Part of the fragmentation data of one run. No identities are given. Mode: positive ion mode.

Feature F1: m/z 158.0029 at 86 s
# Dominant
125.0026
# Major
97.0079
# Minor
106.9922
# Trace
72.0815, 78.9975, 113.0595

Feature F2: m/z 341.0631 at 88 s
# Dominant
341.0613
# Major
80.9482, 204.9972, 235.0188
# Minor
91.0583, 104.0350, 272.0026, 303.3320, 323.0537

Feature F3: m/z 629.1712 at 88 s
# Dominant
359.0715
# Minor
224.8014, 341.0600, 369.0552, 583.1630, 601.1758
# Trace
53.9469, 241.1400

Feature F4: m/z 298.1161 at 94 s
# Dominant
275.1176
# Major
298.1134
# Minor
160.0543, 224.7979, 229.1120, 254.0637, 257.1074, 272.0758
# Trace
267.9955, 284.0313

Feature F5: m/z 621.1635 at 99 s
# Dominant
333.0527
# Minor
224.8113, 361.0466
# Trace
50.9806, 58.0098, 70.0115, 279.8137, 367.7937

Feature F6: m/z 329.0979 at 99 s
# Dominant
319.1136
# Major
329.0977
# Minor
240.0579, 301.1041
# Trace
95.9105, 224.8147, 258.0695, 319.0714

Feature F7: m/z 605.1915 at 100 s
# Dominant
317.0804, 335.0910
# Major
345.0743
# Minor
303.3260, 363.0837
# Trace
299.0693, 416.3796, 507.9608, 532.0134

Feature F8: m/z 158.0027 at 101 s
# Dominant
125.0026
# Major
97.0079
# Minor
106.9922
# Trace
72.0812, 78.9975

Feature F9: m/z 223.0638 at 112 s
# Dominant
221.2291
# Minor
73.0475, 91.0580, 99.1351, 125.9220, 180.0803, 209.0124, 223.0641

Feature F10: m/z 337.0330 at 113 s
# Dominant
309.0377
# Major
279.0459
# Minor
224.7910, 337.0332
# Trace
168.0134, 181.0982, 235.0170, 261.0334, 289.0307

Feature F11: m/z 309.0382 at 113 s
# Dominant
309.0378
# Major
279.0459
# Minor
80.9482, 163.0860, 168.0132, 235.0183, 261.0343
# Trace
65.9866, 66.9601, 111.9724, 173.9807, 243.0231

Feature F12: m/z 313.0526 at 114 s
# Dominant
303.0682
# Major
255.0647, 285.0577
# Minor
84.9602, 237.0545, 273.0750
# Trace
98.9745, 158.1860, 224.7919, 258.0920, 290.2979

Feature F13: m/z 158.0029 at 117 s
# Dominant
125.0026
# Major
97.0080
# Minor
106.9922
# Trace
72.0813, 78.9977, 113.0597

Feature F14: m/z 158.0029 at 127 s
# Dominant
125.0026
# Major
97.0079
# Minor
106.9922
# Trace
72.0814, 78.9976

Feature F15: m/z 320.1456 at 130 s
# Dominant
297.1295
# Major
193.1341, 287.1448, 315.1396
# Minor
219.7753, 269.1335
# Trace
70.0655, 141.1613, 236.0039, 241.1712, 251.1243, 254.1230, 279.1181, 303.3058

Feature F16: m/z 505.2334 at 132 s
# Dominant
313.1067
# Major
84.9602, 285.1117, 303.1225, 331.1175
# Trace
102.9702, 267.1018, 295.0956

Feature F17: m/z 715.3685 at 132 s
# Dominant
313.1068
# Major
84.9602, 331.1174
# Minor
285.1118, 295.0957, 303.1223
# Trace
102.9702, 267.1003, 336.1219

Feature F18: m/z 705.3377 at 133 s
# Dominant
321.0888
# Major
285.1118, 303.1216
# Minor
303.0769, 339.0971, 477.2379, 513.2109
# Trace
74.9313, 224.7943, 285.0768, 495.1964, 668.6353

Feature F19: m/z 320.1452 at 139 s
# Dominant
297.1292
# Major
287.1455, 315.1398
# Minor
193.1337, 251.1228, 269.1334
# Trace
70.0661, 195.7977, 224.8096, 279.1197

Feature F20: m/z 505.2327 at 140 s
# Dominant
84.9602, 313.1068
# Major
285.1123, 331.1173
# Minor
102.9702, 303.1220
# Trace
220.8775, 295.0979, 313.1485

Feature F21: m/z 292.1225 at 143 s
# Dominant
70.0405
# Minor
125.0154, 145.0760, 224.8002, 292.1204
# Trace
150.8575, 183.0581

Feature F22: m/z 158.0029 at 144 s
# Dominant
125.0026
# Major
97.0079
# Minor
106.9922
# Trace
72.0814, 78.9976, 113.0599

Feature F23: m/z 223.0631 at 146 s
# Dominant
181.0791, 223.0641
# Major
96.8690, 180.0780

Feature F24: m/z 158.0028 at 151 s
# Dominant
125.0026
# Major
97.0080, 130.0652
# Minor
106.9922
# Trace
72.0814, 78.9976, 113.0601

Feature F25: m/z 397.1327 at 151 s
# Dominant
283.0536, 397.1327
# Major
213.0476, 255.0573
# Minor
70.0657, 224.7930, 227.0626
# Trace
214.0549, 215.0656, 273.0690, 300.0829, 334.0993, 342.0286, 379.1200

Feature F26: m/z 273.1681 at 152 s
# Dominant
273.1666
# Minor
153.1022, 224.7971
# Trace
121.0649, 138.1616, 144.8957

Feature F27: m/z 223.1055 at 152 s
# Dominant
91.0577
# Major
89.8997, 169.0823

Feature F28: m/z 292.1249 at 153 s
# Dominant
70.0406
# Minor
125.0150, 292.1255
# Trace
74.0971, 224.7860

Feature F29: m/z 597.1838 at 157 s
# Dominant
343.0766
# Minor
353.0609, 569.1877
# Trace
371.0720

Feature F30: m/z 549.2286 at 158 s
# Dominant
549.2283
# Minor
323.1169, 485.2152, 531.2164
# Trace
61.0239, 160.0546, 181.1554, 303.3266, 305.1095, 341.0844, 386.1655, 457.2187, 503.2246, 513.2054

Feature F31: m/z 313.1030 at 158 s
# Dominant
120.0809, 303.1188
# Major
313.1028
# Trace
167.0808, 224.8055, 224.8284, 240.0579, 285.1076

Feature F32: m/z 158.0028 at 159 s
# Dominant
125.0026
# Major
97.0080
# Minor
106.9922
# Trace
72.0814, 78.9976

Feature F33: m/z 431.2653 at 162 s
# Dominant
74.0970
# Major
218.2108
# Minor
57.0706, 218.2365, 399.1706
# Trace
113.0333, 125.0937, 136.0897, 164.8934, 212.0261, 231.9180, 277.7952, 303.3340, 312.1719

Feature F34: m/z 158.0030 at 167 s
# Dominant
125.0026
# Major
97.0080
# Minor
106.9923
# Trace
72.0815, 78.9976, 113.0601

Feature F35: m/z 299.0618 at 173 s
# Dominant
267.1127
# Major
299.0618
# Minor
223.0861
# Trace
149.1715, 185.0713, 207.0905, 211.0870, 249.1015, 283.0288

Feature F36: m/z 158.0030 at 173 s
# Dominant
125.0027
# Major
97.0080
# Minor
106.9923
# Trace
72.0814, 78.9976, 113.0602

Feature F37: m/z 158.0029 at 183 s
# Dominant
125.0026
# Major
97.0080
# Minor
106.9923
# Trace
72.0813, 78.9976, 113.0597, 148.0179

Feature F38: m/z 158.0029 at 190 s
# Dominant
125.0026
# Major
97.0080
# Minor
106.9923
# Trace
72.0815, 78.9976

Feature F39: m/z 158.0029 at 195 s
# Dominant
125.0026
# Major
97.0080
# Minor
106.9922
# Trace
78.9975, 113.0598

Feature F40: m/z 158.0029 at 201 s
# Dominant
125.0026
# Major
97.0080
# Minor
106.9923
# Trace
72.0815, 78.9975

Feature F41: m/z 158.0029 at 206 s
# Dominant
125.0026
# Major
97.0079
# Minor
106.9922
# Trace
78.9975

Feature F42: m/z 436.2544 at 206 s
# Dominant
74.0970
# Minor
57.0704, 224.8038

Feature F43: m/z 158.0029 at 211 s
# Dominant
125.0026
# Major
97.0079
# Minor
106.9922
# Trace
72.0813, 78.9976, 113.0598, 148.0186

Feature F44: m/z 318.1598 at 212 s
# Dominant
318.1593
# Major
300.1129
# Trace
93.0714, 121.0646, 183.0932, 198.1022, 211.1093, 224.8073, 300.0772

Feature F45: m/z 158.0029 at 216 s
# Dominant
125.0026
# Major
97.0079
# Minor
106.9922
# Trace
72.0813, 78.9976

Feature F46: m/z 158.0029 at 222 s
# Dominant
125.0025
# Major
97.0079
# Minor
106.9921
# Trace
72.0812, 78.9975, 148.0187

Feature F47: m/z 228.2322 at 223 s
# Dominant
228.2319
# Minor
175.0864
# Trace
96.0455, 124.0403, 129.9008, 181.0968, 211.8695, 217.8466, 224.7774, 224.7985

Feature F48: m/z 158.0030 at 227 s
# Dominant
125.0026
# Major
97.0080
# Minor
106.9922
# Trace
72.0814, 78.9975, 148.0183

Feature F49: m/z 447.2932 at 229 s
# Dominant
447.2925
# Minor
224.7838, 224.8067
# Trace
85.0894, 131.1622, 188.9059, 193.1803, 243.0502

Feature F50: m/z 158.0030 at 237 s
# Dominant
125.0026
# Major
97.0080
# Minor
106.9922
# Trace
72.0815, 78.9976, 113.0598

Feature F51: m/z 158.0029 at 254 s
# Dominant
125.0026
# Major
97.0079
# Minor
106.9922
# Trace
72.0813, 78.9975, 113.0598, 148.0185

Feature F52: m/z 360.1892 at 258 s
# Dominant
360.1888
# Trace
101.1256, 236.9220, 303.3378

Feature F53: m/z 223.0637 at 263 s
# Dominant
220.2580
# Minor
57.0705, 66.0914, 91.0577, 223.0634

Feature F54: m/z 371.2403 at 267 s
# Dominant
371.2398
# Minor
91.0574, 224.7928, 329.1917
# Trace
70.0656, 80.9482, 100.0927, 117.8982, 128.1387, 156.9648, 273.1347

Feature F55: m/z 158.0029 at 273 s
# Dominant
125.0026
# Major
97.0079
# Minor
106.9922
# Trace
72.0815, 78.9976, 102.0916, 113.0600, 148.0181

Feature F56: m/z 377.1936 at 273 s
# Dominant
377.1929
# Minor
224.7808, 224.8024
# Trace
87.1015, 89.0865

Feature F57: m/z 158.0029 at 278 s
# Dominant
125.0026
# Major
97.0080
# Minor
106.9922
# Trace
72.0815, 78.9975, 113.0598

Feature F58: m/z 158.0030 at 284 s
# Dominant
125.0026
# Major
97.0080
# Minor
78.9975, 106.9922
# Trace
72.0813, 113.0598

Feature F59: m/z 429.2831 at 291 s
# Dominant
429.2826
# Minor
224.8069, 387.2331
# Trace
89.0276

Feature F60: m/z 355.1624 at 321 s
# Dominant
204.0629
# Minor
271.0677
# Trace
91.0577, 303.3285

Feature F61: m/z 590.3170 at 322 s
# Dominant
74.0970
# Minor
57.0704

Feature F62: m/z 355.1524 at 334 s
# Dominant
355.1521
# Major
142.9385
# Minor
217.8272
# Trace
91.0578, 303.3192, 303.3522

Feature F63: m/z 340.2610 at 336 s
# Dominant
74.0970
# Major
98.9845
# Minor
57.0706
# Trace
155.0464, 220.2456

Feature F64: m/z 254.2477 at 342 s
# Dominant
254.2464
# Minor
57.0705, 69.0705, 83.0861, 224.8187
# Trace
55.0547, 66.8946, 67.0549, 71.0862, 79.0546, 81.0705, 95.0858, 109.1013, 236.2363

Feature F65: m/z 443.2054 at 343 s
# Dominant
443.2033
# Minor
142.9387
# Trace
81.9211, 243.7237

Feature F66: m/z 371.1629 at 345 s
# Dominant
371.1622
# Minor
74.0970, 224.8223
# Trace
73.0473, 224.8440, 260.8775, 263.9438, 306.9966

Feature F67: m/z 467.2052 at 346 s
# Dominant
198.9646, 355.0797, 467.2051
# Major
62.9825, 242.9545, 311.0895
# Trace
74.0967, 116.9921, 355.0322

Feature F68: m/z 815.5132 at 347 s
# Dominant
815.5115
# Trace
184.0736, 203.1062, 296.2018, 303.3334, 404.6783

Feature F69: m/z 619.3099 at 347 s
# Dominant
619.3076
# Minor
224.8335, 499.3576

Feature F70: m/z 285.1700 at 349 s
# Dominant
171.0138
# Minor
155.0190, 237.0972
# Trace
135.0440, 153.0033, 194.0296, 221.1026

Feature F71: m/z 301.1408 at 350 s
# Dominant
301.1409
# Minor
84.0813
# Trace
69.0703, 84.0861, 129.1018

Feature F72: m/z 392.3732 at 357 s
# Dominant
74.0970
# Minor
57.0706

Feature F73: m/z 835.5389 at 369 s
# Dominant
835.5372
# Trace
81.9117, 118.9507, 303.3212, 366.1350, 396.1214, 430.1546, 489.7339, 549.2504

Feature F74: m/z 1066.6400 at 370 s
# Dominant
1066.6395
# Major
1048.6174
# Minor
286.1147, 289.1495, 365.2521, 369.1390, 379.2675, 684.4700, 724.4595
# Trace
224.8465, 512.2795, 702.4808, 750.4678, 1030.6116

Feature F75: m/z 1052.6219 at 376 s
# Dominant
1052.6191
# Major
1034.6150
# Minor
286.1131, 355.1244, 365.2533, 498.2625, 684.4628, 724.4576
# Trace
275.1331, 303.3347, 304.1220, 387.2355, 453.2427, 476.2827

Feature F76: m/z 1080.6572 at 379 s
# Dominant
1080.6534
# Minor
286.1132, 289.1491, 365.2522, 369.1391, 453.2438, 498.2654, 698.4815, 738.4742, 1062.6445
# Trace
476.2851, 711.3969, 716.4915, 729.4057

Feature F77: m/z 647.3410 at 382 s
# Dominant
647.3354
# Minor
217.9042, 217.9306, 527.3919
# Trace
50.9629, 71.9250, 87.1004, 142.9381, 223.0468, 303.3244, 343.7854, 567.3804

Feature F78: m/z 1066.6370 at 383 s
# Dominant
1066.6392
# Minor
275.1330, 355.1205, 365.2491, 453.2443, 498.2631, 738.4691, 1048.6296
# Trace
286.1139, 303.3361, 476.2825, 698.4791, 715.3938, 724.4543

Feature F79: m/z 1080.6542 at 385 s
# Dominant
1080.6520
# Minor
217.7671, 365.2510, 369.1384, 498.2658, 698.4796, 738.4736, 1062.6453
# Trace
286.1134, 289.1497, 453.2447, 711.4028, 716.4888, 729.4108

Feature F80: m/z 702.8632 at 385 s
# Dominant
226.9514
# Major
90.9770, 158.9641, 218.8735
# Trace
62.9193, 299.8145, 303.3321, 338.2338, 362.9258

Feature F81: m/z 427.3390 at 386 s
# Dominant
427.3395
# Trace
153.0908, 213.0930, 363.0220

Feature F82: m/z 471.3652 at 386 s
# Dominant
471.3661
# Minor
303.3343
# Trace
110.9040, 443.4444

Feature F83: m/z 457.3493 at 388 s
# Dominant
457.3506
# Minor
184.8886, 222.0466
# Trace
264.9991

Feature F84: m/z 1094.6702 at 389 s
# Dominant
1094.6689
# Minor
218.2256, 365.2520, 369.1385, 712.4993, 752.4896, 1076.6588
# Trace
286.1140, 289.1502, 453.2407, 476.2842, 498.2664, 711.4040, 730.5117

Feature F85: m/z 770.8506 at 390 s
# Dominant
226.9514
# Major
90.9771, 158.9642
# Minor
362.9257
# Trace
303.3284

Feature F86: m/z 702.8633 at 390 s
# Dominant
226.9512
# Major
90.9771, 158.9640
# Trace
303.3204, 362.9244

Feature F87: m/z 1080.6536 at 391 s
# Dominant
1080.6531
# Minor
303.3305, 365.2510, 369.1383, 453.2428, 498.2634, 738.4770, 1062.6407
# Trace
289.1482, 476.2793, 698.4822, 716.4936, 729.4095, 1044.6200

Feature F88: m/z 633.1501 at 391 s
# Dominant
633.1491
# Trace
112.0335, 162.0622, 279.8523, 303.3220, 305.2019, 480.9178, 552.8985

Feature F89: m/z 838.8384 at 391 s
# Dominant
226.9514
# Major
90.9771, 158.9642
# Minor
362.9261
# Trace
224.8595, 226.9267, 294.9374, 430.9115, 682.7390

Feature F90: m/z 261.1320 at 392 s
# Dominant
261.1307
# Minor
70.0655, 136.0751
# Trace
155.0815

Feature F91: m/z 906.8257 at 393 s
# Dominant
226.9515
# Major
90.9770, 158.9642, 217.8507
# Minor
362.9265
# Trace
119.0051, 140.9933, 276.2789, 294.9385, 303.3464, 430.9133

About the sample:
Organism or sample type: Bacillus subtilis
MS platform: Q Exactive HF
Study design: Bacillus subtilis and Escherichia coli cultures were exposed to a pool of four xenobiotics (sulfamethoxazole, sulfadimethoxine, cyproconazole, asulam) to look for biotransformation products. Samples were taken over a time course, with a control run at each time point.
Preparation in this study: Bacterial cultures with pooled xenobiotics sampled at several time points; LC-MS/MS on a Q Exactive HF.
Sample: method: Q Exactive HF; treatment: control (no xenobiotics); time: time point 6
Data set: 20220524 ChemProp2 Xenobiotic Metabolism Experiment 2
Repository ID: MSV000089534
